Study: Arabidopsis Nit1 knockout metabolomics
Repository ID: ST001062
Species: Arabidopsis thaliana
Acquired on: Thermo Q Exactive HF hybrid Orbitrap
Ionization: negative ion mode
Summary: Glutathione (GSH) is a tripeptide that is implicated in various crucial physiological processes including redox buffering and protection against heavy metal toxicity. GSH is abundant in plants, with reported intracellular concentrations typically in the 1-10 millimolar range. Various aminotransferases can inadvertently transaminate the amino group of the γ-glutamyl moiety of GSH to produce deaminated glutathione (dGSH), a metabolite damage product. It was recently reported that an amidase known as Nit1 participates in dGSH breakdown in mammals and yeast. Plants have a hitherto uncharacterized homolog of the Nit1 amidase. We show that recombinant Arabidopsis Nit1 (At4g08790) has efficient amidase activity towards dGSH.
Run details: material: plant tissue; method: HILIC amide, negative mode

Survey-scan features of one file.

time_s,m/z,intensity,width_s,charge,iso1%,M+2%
509,194.049,3.6e5,3,-,-,-
509,116.034,2.2e6,2,-,-,-
510,381.079,1.7e6,2,-,-,-
510,98.023,1.1e6,2,-,-,-
510,436.086,8.1e5,2,-,-,-
510,319.091,6.2e5,2,-,-,-
510,213.049,5.3e5,5,-,-,-
510,329.087,3.8e5,4,-,-,-
510,84.269,1.0e6,4,-,-,-
510,84.271,5.1e5,3,-,-,-
511,190.035,3.2e6,4,-,-,-
511,72.008,1.4e6,1,-,-,-
511,343.098,3.8e5,2,-,-,-
511,91.002,2.1e6,4,-,-,-
511,232.979,7.2e5,3,-,-,-
511,432.150,7.2e5,3,-,-,-
512,366.090,1.4e6,3,-,-,-
512,407.117,3.7e5,2,-,-,-
512,227.023,2.7e5,3,-,-,-
512,343.995,2.6e6,2,1,13,-
512,373.084,2.1e6,3,-,-,-
512,163.024,1.8e6,15,-,-,-
512,341.095,1.8e6,2,-,-,-
512,421.098,1.4e6,3,-,-,-
512,385.122,1.3e6,3,-,-,-
512,291.070,8.0e5,2,-,-,-
512,367.074,7.2e5,3,-,-,-
512,87.775,7.1e5,2,-,-,-
512,353.036,5.6e5,3,-,-,-
512,389.058,5.5e5,3,-,-,-
512,355.111,5.5e5,2,-,-,-
512,413.099,5.3e5,2,-,-,-
512,273.025,5.0e5,2,-,-,-
512,211.024,4.1e5,2,-,-,-
512,232.931,3.8e5,4,-,-,-
512,119.034,3.3e5,6,-,-,-
512,361.138,3.2e5,3,-,-,-
512,489.169,3.2e5,2,-,-,-
512,549.139,3.1e5,2,-,-,-
512,142.998,2.8e5,3,-,-,-
512,274.057,2.7e5,3,-,-,-
512,275.041,3.6e6,3,1,13,-
512,115.014,3.2e6,2,-,-,-
512,462.041,2.0e6,2,2,43,-
512,129.018,1.9e6,3,-,-,-
512,221.030,1.8e6,3,-,-,-
512,158.020,1.7e6,2,-,-,-
512,221.066,1.5e6,4,-,-,-
512,202.035,1.5e6,4,-,-,-
512,235.046,1.4e6,3,-,-,-
512,101.023,1.4e6,11,-,-,-
512,301.020,1.4e6,3,-,-,-
512,176.043,1.4e6,2,-,-,-
512,193.035,1.3e6,3,-,-,-
512,87.007,1.3e6,3,-,-,-
512,345.045,1.1e6,2,-,-,-
512,319.031,1.1e6,3,-,-,-
512,168.990,1.1e6,3,-,-,-
512,75.007,8.2e5,3,-,-,-
512,550.069,8.1e5,2,-,-,-
512,218.067,7.4e5,3,-,-,-
512,111.008,7.2e5,3,-,-,-
512,234.025,7.1e5,3,-,-,-
512,233.030,7.0e5,3,-,-,-
512,96.959,7.0e5,2,-,-,-
512,276.036,6.8e5,3,-,-,-
512,241.046,6.7e5,5,-,-,-
512,291.036,6.6e5,3,-,-,-
512,225.004,6.5e5,5,-,-,-
512,363.021,6.3e5,3,-,-,-
512,337.114,5.8e5,3,-,-,-
512,117.018,5.2e5,3,-,-,-
512,383.106,5.1e5,2,-,-,-
512,362.037,4.8e5,3,-,-,-
512,261.073,4.6e5,3,-,-,-
512,223.028,4.5e5,3,-,-,-
512,118.997,4.4e5,3,-,-,-
512,367.052,4.2e5,3,-,-,-
512,85.028,4.1e5,4,-,-,-
512,419.047,4.0e5,2,-,-,-
512,335.026,3.8e5,2,-,-,-
512,219.051,3.7e5,8,-,-,-
512,195.033,3.6e5,3,-,-,-
512,443.047,3.5e5,3,-,-,-
512,172.022,3.5e5,3,-,-,-
512,208.054,3.5e5,2,-,-,-
512,261.025,3.5e5,3,-,-,-
512,99.008,3.4e5,3,-,-,-
512,381.104,3.0e5,2,-,-,-
512,144.029,2.9e5,2,-,-,-
512,205.035,2.9e5,3,-,-,-
512,136.990,2.8e5,2,-,-,-
512,253.039,2.8e5,3,-,-,-
512,241.035,2.7e5,4,-,-,-
512,239.059,2.5e5,3,-,-,-
513,237.044,2.6e6,3,-,-,-
513,238.043,2.2e6,3,-,-,-
513,71.012,1.6e6,7,-,-,-
513,197.989,1.1e6,2,-,-,-
513,173.008,1.1e6,3,-,-,-
513,96.968,1.0e6,3,-,-,-
513,265.039,6.0e5,3,-,-,-
513,72.992,6.0e5,4,-,-,-
513,204.051,5.3e5,3,-,-,-
513,376.110,5.0e5,3,-,-,-
513,145.013,4.5e5,5,-,-,-
513,400.111,4.3e5,3,-,-,-
513,103.003,4.2e5,3,-,-,-
513,292.067,3.1e5,2,-,-,-
513,78.958,3.1e5,3,-,-,-
513,103.742,2.8e5,2,-,-,-
513,278.069,2.8e5,3,-,-,-
513,211.028,2.7e5,5,-,-,-
513,277.104,8.3e5,4,-,-,-
513,517.164,7.8e5,3,-,-,-
513,244.963,6.6e5,3,-,-,-
513,248.078,6.2e5,3,-,-,-
513,281.088,6.0e5,3,-,-,-
513,188.056,5.6e5,7,-,-,-
513,302.072,5.6e5,2,-,-,-
513,369.068,4.0e5,3,-,-,-
513,233.078,3.9e5,3,-,-,-
513,265.057,3.7e5,4,-,-,-
513,446.152,3.6e5,3,-,-,-
513,221.049,2.9e5,2,-,-,-
513,335.062,2.8e5,3,-,-,-
513,278.052,2.7e5,3,-,-,-
513,381.031,2.6e5,3,-,-,-
514,131.034,2.0e6,3,-,-,-
514,217.083,1.2e6,3,-,-,-
514,231.061,9.6e5,4,-,-,-
514,174.040,7.8e5,7,-,-,-
514,455.098,4.3e5,3,-,-,-
514,254.015,4.1e5,3,-,-,-
514,344.110,3.6e5,2,-,-,-
514,272.087,3.3e5,3,-,-,-
514,390.098,2.9e5,2,-,-,-
514,260.025,5.5e5,2,-,-,-
514,247.034,3.2e5,2,-,-,-
515,146.965,1.2e6,2,-,-,-
515,332.084,3.1e6,2,1,11,-
515,216.023,1.3e6,4,-,-,-
515,254.982,7.7e5,3,-,-,-
515,269.088,4.8e5,4,-,-,-
515,329.083,3.3e5,3,-,-,-
516,95.024,2.6e6,2,1,11,-
516,148.061,1.3e6,4,-,-,-
516,263.100,3.0e6,2,1,9,-
516,401.141,1.1e6,3,-,-,-
516,301.056,1.0e6,2,-,-,-
516,111.019,8.4e5,3,-,-,-
516,194.041,7.4e5,3,-,-,-
516,70.028,5.8e5,3,-,-,-
516,100.932,5.2e5,8,-,-,-
516,165.048,4.1e5,4,-,-,-
516,269.027,3.6e5,2,-,-,-
516,439.117,3.5e5,2,-,-,-
516,129.232,3.4e5,3,-,-,-
516,132.897,3.3e5,3,-,-,-
516,206.067,2.6e5,5,-,-,-
517,473.163,2.3e6,2,-,-,-
517,404.105,2.0e6,5,-,-,-
517,186.051,7.7e5,2,-,-,-
517,271.974,4.0e5,3,-,-,-
517,199.033,3.7e5,3,-,-,-
517,266.071,2.9e6,3,1,13,-
517,300.081,1.5e6,1,-,-,-
517,120.011,1.1e6,4,-,-,-
517,336.094,8.7e5,7,-,-,-
517,329.066,7.0e5,2,-,-,-
517,224.077,2.9e5,5,-,-,-
518,387.115,3.0e5,3,-,-,-
518,292.068,1.1e6,3,-,-,-
518,150.022,8.2e5,3,-,-,-
518,194.012,7.4e5,3,-,-,-
518,353.037,5.2e5,6,-,-,-
519,488.163,2.6e6,3,1,18,-
519,182.996,1.5e6,4,-,-,-
519,331.055,1.1e6,3,-,-,-
519,238.075,8.6e5,3,-,-,-
519,108.011,7.2e5,3,-,-,-
519,145.560,6.8e5,3,-,-,-
519,262.075,3.9e5,3,-,-,-
519,178.043,3.8e5,2,-,-,-
519,237.019,3.6e5,5,-,-,-
519,245.971,3.5e5,4,-,-,-
519,161.056,3.3e5,3,-,-,-
519,194.049,3.2e5,9,-,-,-
519,213.017,2.9e5,3,-,-,-
519,136.990,2.9e5,7,-,-,-
519,130.047,2.6e5,2,-,-,-
519,146.531,9.3e5,3,-,-,-
519,151.076,6.8e5,3,-,-,-
519,148.057,6.6e5,3,-,-,-
519,105.074,6.1e5,3,-,-,-
519,105.018,5.8e5,2,-,-,-
519,147.042,2.6e6,3,1,8,-
519,283.049,9.1e5,7,-,-,-
519,143.912,9.0e5,2,-,-,-
519,148.225,8.7e5,2,-,-,-
519,337.063,7.8e5,3,-,-,-
519,383.115,6.2e5,2,-,-,-
519,255.054,5.2e5,7,-,-,-
519,236.060,4.4e5,2,-,-,-
519,291.036,4.0e5,3,-,-,-
519,261.073,3.9e5,4,-,-,-
519,598.095,3.7e5,3,-,-,-
519,261.025,3.1e5,6,-,-,-
519,144.574,2.8e5,3,-,-,-
520,173.056,2.1e6,3,-,-,-
520,324.076,3.8e5,2,-,-,-
520,253.039,3.6e5,6,-,-,-
520,183.970,3.5e5,4,-,-,-
521,134.017,2.6e6,3,-,-,-
521,316.068,1.7e6,3,-,-,-
521,218.067,3.8e5,4,-,-,-
521,99.008,5.3e5,5,-,-,-
521,286.974,4.2e5,5,-,-,-
521,223.046,3.5e5,4,-,-,-
521,114.055,3.1e5,3,-,-,-
522,147.029,3.6e6,4,-,-,-
522,251.041,2.0e6,9,1,9,-
522,87.007,9.6e5,8,-,-,-
522,321.142,7.2e5,2,-,-,-
522,231.023,6.0e5,4,-,-,-
522,161.008,4.8e5,7,-,-,-
522,209.030,4.3e5,4,-,-,-
522,307.115,3.2e5,4,-,-,-
522,190.072,2.8e5,3,-,-,-
522,280.104,1.6e6,5,1,11,-
522,227.115,1.1e6,3,-,-,-
522,343.124,8.5e5,2,-,-,-
522,516.205,7.7e5,3,1,20,-
522,158.045,6.5e5,4,-,-,-
522,219.098,6.2e5,3,-,-,-
522,209.012,5.0e5,7,-,-,-
522,118.050,4.9e5,8,-,-,-
522,96.044,4.0e5,4,-,-,-
522,217.083,3.8e5,2,-,-,-
522,165.048,3.7e5,4,-,-,-
522,165.031,3.0e5,1,-,-,-
522,236.077,2.8e5,4,-,-,-
522,286.105,2.7e5,2,-,-,-
522,278.052,2.5e6,3,1,11,-
522,248.078,1.9e6,3,1,10,-
522,237.084,1.7e6,3,-,-,-
522,259.066,6.8e5,3,-,-,-
522,371.166,5.3e5,2,-,-,-
522,167.044,5.2e5,4,-,-,-
522,352.071,3.9e5,5,-,-,-
522,132.029,3.8e5,4,-,-,-
522,85.028,3.0e5,3,-,-,-
522,218.030,2.6e5,2,-,-,-
523,242.052,1.6e6,4,-,-,-
523,215.032,9.7e5,4,-,-,-
523,165.032,3.1e5,4,-,-,-
523,242.076,2.9e5,2,-,-,-
523,213.078,3.5e5,26,-,-,-
524,267.072,1.5e6,3,1,12,-
524,389.145,4.2e5,3,-,-,-
524,132.986,3.0e5,3,-,-,-
524,134.017,2.8e6,6,-,-,-
524,556.165,1.2e6,2,1,18,-
524,337.078,9.8e5,3,1,16,-
524,162.076,5.3e5,3,-,-,-
524,507.157,3.5e5,2,-,-,-
525,299.026,6.4e5,3,-,-,-
525,429.105,5.2e5,2,-,-,-
525,477.113,5.0e5,3,1,24,-
525,451.087,3.1e5,2,-,-,-
526,101.023,7.6e5,2,-,-,-
526,112.984,5.4e5,8,-,-,-
527,101.023,1.1e6,2,-,-,-
527,219.098,5.2e5,4,1,9,-
528,254.015,2.9e5,9,-,-,-
528,267.072,1.4e6,3,1,10,-
529,306.077,3.4e6,3,1,12,5
529,483.105,3.1e6,3,1,19,12
529,269.088,2.6e6,2,1,10,-
529,435.136,8.0e5,2,1,15,-
529,228.036,7.8e5,5,-,-,-
529,358.158,5.8e5,5,-,-,-
529,113.023,4.6e5,2,-,-,-
529,278.088,4.2e5,4,1,9,-
529,507.157,4.0e5,3,-,-,-
529,403.110,3.3e5,3,-,-,-
529,305.065,3.2e5,2,-,-,-
529,255.106,3.5e6,5,1,6,1
529,131.045,3.2e6,3,-,-,-
529,387.115,3.2e6,5,1,15,-
529,104.034,2.9e6,3,1,4,-
529,163.060,2.5e6,4,1,6,-
529,145.061,2.3e6,4,1,6,4
529,101.023,1.6e6,9,-,-,-
529,89.023,1.4e6,3,1,2,-
529,105.018,1.1e6,3,-,-,-
529,341.109,8.8e5,3,1,16,-
529,133.050,6.2e5,3,-,-,-
529,161.045,6.0e5,42,-,-,-
529,119.034,5.5e5,4,-,-,-
529,154.998,4.7e5,6,-,-,-
529,266.071,4.0e5,3,-,-,-
529,377.086,3.2e5,3,-,-,-
529,223.046,3.1e5,4,-,-,-
529,251.077,2.6e5,2,-,-,-
529,112.984,8.8e5,4,-,-,-
529,118.050,6.1e5,4,1,5,-
530,171.006,3.1e6,4,1,4,17
530,129.975,3.2e5,4,-,-,-
530,224.077,2.5e6,3,1,9,-
530,100.039,1.0e6,3,-,-,-
530,160.061,6.7e5,3,-,-,-
531,175.072,2.6e5,2,-,-,-
531,91.002,2.0e6,20,-,-,-
531,201.135,4.6e5,3,-,-,-
532,104.034,7.7e5,3,-,-,-
532,146.965,2.6e6,8,-,-,-
532,346.056,1.1e6,5,1,9,-
532,250.018,8.0e5,8,-,-,-
532,206.067,2.7e5,6,-,-,-
534,217.991,1.0e6,8,1,5,-
534,254.015,3.9e5,4,-,-,-
534,317.055,2.6e6,2,1,11,5
534,115.003,2.5e6,2,-,-,-
534,128.034,1.8e6,3,-,-,-
535,299.100,1.7e6,3,1,10,-
535,406.121,1.1e6,2,1,15,5
535,239.077,9.3e5,12,1,9,-
535,164.056,2.9e5,3,-,-,-
536,115.003,2.2e6,2,-,-,-
536,128.034,2.0e6,5,-,-,-
536,147.029,9.6e5,10,-,-,-
536,243.018,9.5e5,2,1,7,5
536,168.980,8.3e5,9,-,-,-
536,217.083,8.1e5,3,1,8,-
536,469.089,4.5e5,3,1,21,-
536,112.985,4.3e5,2,-,-,-
537,267.072,3.8e6,3,1,10,2
537,78.958,6.3e5,2,-,-,-
537,328.059,3.8e5,3,-,-,-
537,330.068,3.6e5,3,1,12,-
537,89.023,5.0e5,3,-,-,-
537,474.059,3.9e5,2,1,17,-
538,101.023,1.1e6,4,-,-,-
538,249.055,3.4e5,3,-,-,-
539,229.012,4.6e5,5,1,10,-
539,229.083,2.7e5,3,1,14,-
539,115.003,2.0e6,2,-,-,-
539,323.029,1.4e6,3,1,8,2
540,410.061,5.5e5,3,1,16,-
540,89.023,4.5e5,4,-,-,-
541,485.164,2.9e6,2,1,21,4
541,224.067,1.2e6,3,1,9,-
541,113.034,6.6e5,3,-,-,-
541,60.519,2.7e5,3,-,-,-
541,243.075,2.5e5,3,-,-,-
541,128.034,1.8e6,2,-,-,-
541,507.146,7.0e5,3,1,21,-
541,480.148,2.6e5,3,1,27,-
542,264.060,5.5e5,3,-,-,-
542,327.056,3.2e5,4,-,-,-
542,550.201,2.8e5,3,1,25,-
542,276.073,3.3e5,3,1,13,-
543,370.110,5.2e5,3,1,11,-
543,146.965,5.1e5,2,-,-,-
543,112.984,4.7e5,11,-,-,-
543,146.045,4.2e5,7,-,-,-
543,433.120,3.5e5,6,-,-,-
545,91.058,1.2e6,3,-,-,-
545,75.007,9.9e5,3,-,-,-
545,78.958,9.7e5,3,-,-,-
545,217.083,6.0e5,3,-,-,-
545,203.067,4.7e5,8,-,-,-
545,317.015,3.0e5,4,-,-,-
545,259.057,2.5e5,4,-,-,-
545,287.050,2.9e6,3,1,8,-
545,147.029,2.0e6,4,1,6,-
545,275.041,1.7e6,3,1,10,-
545,193.035,1.6e6,5,1,5,29
545,114.019,1.6e6,3,-,-,-
545,134.042,1.6e6,3,-,-,-
545,251.041,1.3e6,4,1,11,20
545,278.052,1.2e6,3,-,-,-
545,163.024,1.1e6,12,-,-,-
545,87.007,1.1e6,4,-,-,-
545,71.012,1.0e6,3,-,-,-
545,231.931,1.0e6,16,-,-,-
545,129.018,9.8e5,3,-,-,-
545,301.020,8.5e5,3,-,-,-
545,319.031,8.4e5,3,1,9,-
545,175.024,7.7e5,4,-,-,-
545,89.023,6.7e5,7,-,-,-
545,241.046,6.1e5,7,-,-,-
545,290.069,5.8e5,3,-,-,-
545,415.055,5.6e5,3,-,-,-
545,353.036,5.5e5,4,1,10,38
545,385.045,5.5e5,3,-,-,-
545,209.030,5.0e5,4,-,-,-
545,118.997,4.7e5,5,-,-,-
545,105.018,4.2e5,5,-,-,-
